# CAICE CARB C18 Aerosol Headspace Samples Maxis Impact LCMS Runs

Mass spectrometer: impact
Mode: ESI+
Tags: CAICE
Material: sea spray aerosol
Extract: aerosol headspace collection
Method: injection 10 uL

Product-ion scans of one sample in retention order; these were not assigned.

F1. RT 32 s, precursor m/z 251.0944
83.0751 (2.40)
119.0592 (17.60)
122.0289 (2.31)
124.9970 (2.27)
130.0746 (2.56)
131.0582 (10.50)
132.0705 (10.33)
133.0191 (2.36)
137.0447 (2.98)
155.9596 (2.31)
159.0923 (83.25)
159.1510 (2.77)
160.0959 (17.31)
170.9837 (2.40)
177.1030 (100.00)
178.1050 (11.53)
180.0405 (2.52)
249.0644 (2.98)

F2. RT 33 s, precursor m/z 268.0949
98.9751 (4.82)
108.0577 (4.56)
110.0345 (6.48)
133.0810 (3.96)
135.0299 (28.15)
136.0603 (48.12)
137.0638 (4.43)
151.0604 (3.96)
152.0576 (100.00)
152.1910 (4.10)
153.0557 (18.70)
154.0299 (3.63)
166.9470 (3.70)
169.0080 (3.83)
182.9945 (4.56)
201.9857 (3.90)
227.9584 (3.77)
249.1302 (3.63)

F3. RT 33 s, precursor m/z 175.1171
98.9763 (5.57)
116.9876 (2.80)
119.0619 (8.66)
131.0616 (33.57)
132.0688 (100.00)
133.0729 (11.31)
145.0789 (12.56)
146.0816 (5.65)
147.0967 (2.35)
159.0931 (7.47)

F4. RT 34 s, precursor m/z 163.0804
77.0928 (6.27)
104.0488 (7.38)
104.9994 (6.76)
105.0524 (8.49)
110.9733 (5.91)
118.0655 (6.89)
119.0623 (12.79)
120.0597 (5.91)
121.9608 (6.64)
122.0266 (5.66)
129.0130 (5.91)
131.0601 (43.41)
132.0667 (100.00)
133.0758 (5.91)
145.0761 (48.58)
146.0817 (15.75)
161.1102 (23.24)
163.0810 (18.08)

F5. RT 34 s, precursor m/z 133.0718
48.0203 (2.52)
52.0428 (2.32)
61.0447 (2.28)
65.9179 (2.56)
71.0218 (2.64)
76.9305 (2.72)
92.0478 (100.00)
93.0548 (12.11)
96.0549 (2.36)
96.9712 (2.76)
103.0664 (2.60)
104.0475 (4.02)
104.8569 (2.36)
106.0650 (3.78)
117.0280 (2.60)
118.0535 (30.84)
119.0578 (3.46)
131.0605 (17.64)

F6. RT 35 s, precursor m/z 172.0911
110.9733 (12.74)
114.9468 (10.34)
115.0598 (11.06)
116.0688 (10.10)
119.0609 (24.04)
127.0060 (21.63)
130.9606 (10.58)
131.0612 (40.14)
132.0671 (100.00)
132.9641 (11.30)
145.0754 (42.31)
146.0870 (37.50)
147.0916 (11.30)
154.0792 (10.34)
159.0883 (14.43)
169.0260 (12.50)
169.0441 (16.35)
170.1111 (13.46)

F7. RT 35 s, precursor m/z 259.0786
96.9575 (14.26)
98.9757 (100.00)
111.8465 (13.59)
116.9859 (32.30)
132.0679 (15.15)
132.9549 (17.59)
133.0771 (30.30)
135.0867 (12.92)
140.0006 (14.03)
141.9675 (12.47)
147.9675 (14.03)
159.0003 (12.02)
161.0609 (12.70)
171.9802 (16.04)
173.0083 (15.37)
177.0026 (17.59)
183.0512 (12.25)
198.1046 (12.70)

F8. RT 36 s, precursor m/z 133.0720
68.0435 (3.46)
81.0018 (3.46)
86.9790 (3.91)
89.9870 (3.46)
92.0485 (100.00)
93.0520 (14.87)
104.0478 (4.36)
104.9220 (3.78)
105.0601 (4.23)
106.0633 (5.45)
117.0575 (6.41)
118.0524 (44.16)
119.0549 (8.34)
131.0604 (34.29)

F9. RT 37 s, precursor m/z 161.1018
71.9365 (7.45)
87.0476 (9.22)
92.0463 (9.80)
96.9966 (8.43)
98.9726 (14.32)
105.0768 (9.80)
119.0585 (9.61)
121.0050 (8.04)
131.0083 (8.23)
131.0586 (40.99)
132.0688 (100.00)
133.0711 (17.46)
134.9549 (10.78)
143.0000 (8.04)
143.0618 (10.39)
145.0762 (53.12)
146.0048 (8.23)
146.0843 (29.61)

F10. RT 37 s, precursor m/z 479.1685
96.0414 (26.95)
98.0630 (16.94)
126.0543 (47.78)
127.0566 (16.66)
138.0547 (100.00)
144.0648 (28.88)
168.0684 (68.60)
168.0930 (31.93)
173.0937 (16.66)
186.0784 (61.38)
197.0029 (15.83)
204.0823 (84.72)
205.0923 (18.62)
276.0936 (15.55)
303.0735 (16.94)
402.8472 (15.28)
460.1895 (16.39)
463.2918 (34.72)

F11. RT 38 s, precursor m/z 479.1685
98.0690 (5.40)
109.0253 (5.30)
126.0543 (18.10)
138.0552 (100.00)
139.0555 (26.61)
144.0676 (11.90)
168.0651 (27.00)
169.0667 (8.40)
186.0781 (19.90)
187.0748 (6.40)
204.0851 (31.30)
295.9439 (5.40)
297.9966 (5.90)
305.1067 (5.50)
315.0215 (5.20)
343.8661 (5.70)
345.1210 (6.20)
419.1786 (5.60)

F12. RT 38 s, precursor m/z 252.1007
106.9834 (11.83)
113.0589 (9.61)
114.9787 (10.72)
119.0344 (16.08)
131.0579 (18.86)
136.0627 (100.00)
137.0650 (10.72)
139.0070 (10.72)
139.0305 (9.43)
148.0667 (11.46)
150.0540 (10.17)
167.9192 (15.34)
169.9077 (9.24)
187.0841 (11.65)
187.1137 (10.53)
208.1423 (12.02)
211.9205 (11.46)
215.0841 (14.23)
